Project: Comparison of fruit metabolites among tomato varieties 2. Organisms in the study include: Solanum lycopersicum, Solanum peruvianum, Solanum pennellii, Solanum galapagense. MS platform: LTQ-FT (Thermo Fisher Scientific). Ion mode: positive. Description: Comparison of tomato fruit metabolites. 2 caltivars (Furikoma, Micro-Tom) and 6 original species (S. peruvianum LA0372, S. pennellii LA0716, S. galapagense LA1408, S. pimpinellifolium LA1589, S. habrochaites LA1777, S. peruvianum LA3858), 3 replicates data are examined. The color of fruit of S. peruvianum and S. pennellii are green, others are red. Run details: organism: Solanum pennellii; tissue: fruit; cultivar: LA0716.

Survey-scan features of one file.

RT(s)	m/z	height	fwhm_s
1310	489.142	4.2e5	7
1310	435.747	2.0e5	9
1310	738.446	1.9e5	12
1312	577.394	1.1e6	11
1314	1032.556	1.5e7	7
1314	516.776	1.0e7	7
1314	576.395	8.7e6	9
1314	688.704	6.0e6	5
1314	1033.065	2.4e6	7
1314	1032.529	2.3e6	13
1314	516.769	1.6e6	7
1314	414.341	8.8e5	7
1314	688.691	8.6e5	7
1314	435.751	5.1e5	11
1314	870.504	5.1e5	11
1314	738.457	4.1e5	9
1314	689.013	3.6e5	7
1314	577.383	2.6e5	9
1314	450.756	1.9e5	7
1315	576.407	2.1e5	11
1317	708.714	3.4e6	7
1317	1064.595	5.4e5	11
1317	576.380	3.3e5	18
1319	1092.582	1.9e7	8
1319	728.721	9.0e6	8
1319	546.781	1.9e6	8
1319	636.408	1.3e6	9
1319	719.727	9.8e5	8
1319	1062.577	4.9e5	7
1319	636.397	4.3e5	9
1319	708.700	3.9e5	9
1319	636.432	3.8e5	8
1319	708.687	2.0e5	7
1321	546.788	1.7e7	9
1321	636.418	1.1e7	9
1321	1092.551	2.8e6	9
1321	465.763	8.0e5	6
1321	729.025	6.9e5	6
1321	798.480	4.6e5	8
1321	458.163	2.7e5	23
1325	709.385	3.4e6	13
1325	944.548	4.1e5	8
1327	872.523	1.1e6	15
1327	539.622	5.2e5	17
1327	437.260	4.3e5	8
1327	619.219	4.3e5	30
1327	295.104	3.9e5	15
1327	215.849	3.5e5	11
1327	457.149	3.3e5	24
1327	417.362	2.8e5	13
1327	451.766	2.8e5	15
1327	578.386	2.6e5	22
1327	740.458	2.3e5	13
1327	578.362	1.9e5	17
1329	1034.575	7.5e7	9
1329	690.048	4.2e7	9
1329	1035.082	2.4e7	9
1329	1034.547	1.8e7	9
1329	578.413	1.7e7	15
1329	690.035	7.2e6	9
1329	517.779	4.3e6	15
1329	578.404	4.2e6	13
1329	1035.051	3.3e6	8
1329	1037.596	1.5e6	9
1329	517.772	1.5e6	9
1329	690.678	4.0e5	8
1329	359.746	3.4e5	11
1329	416.353	3.2e5	15
1329	269.813	3.0e5	9
1329	1035.459	2.5e5	9
1329	104.166	2.3e5	17
1331	517.786	2.0e7	17
1331	269.810	2.8e5	21
1332	1124.606	1.0e6	11
1332	578.423	9.1e5	15
1332	1125.107	6.4e5	6
1332	695.727	2.8e5	15
1332	436.755	2.2e5	17
1334	457.161	2.6e6	30
1334	416.358	1.2e6	17
1334	740.474	5.6e5	17
1334	457.155	5.2e5	28
1334	295.105	3.9e5	26
1334	1034.425	1.9e5	15
1336	709.386	3.0e6	7
1336	886.538	1.1e6	7
1336	1063.586	9.6e5	7
1336	436.760	9.3e5	17
1336	709.371	4.7e5	21
1336	546.782	4.7e5	9
1336	517.764	3.0e5	15
1336	1092.556	2.1e5	7
1338	546.790	2.0e6	9
1338	1092.589	1.7e6	9
1338	636.421	1.3e6	7
1342	526.300	3.6e5	11
1343	517.140	3.0e5	11
1343	526.296	2.9e5	9
1347	902.520	4.9e5	7
1349	782.474	2.2e5	7
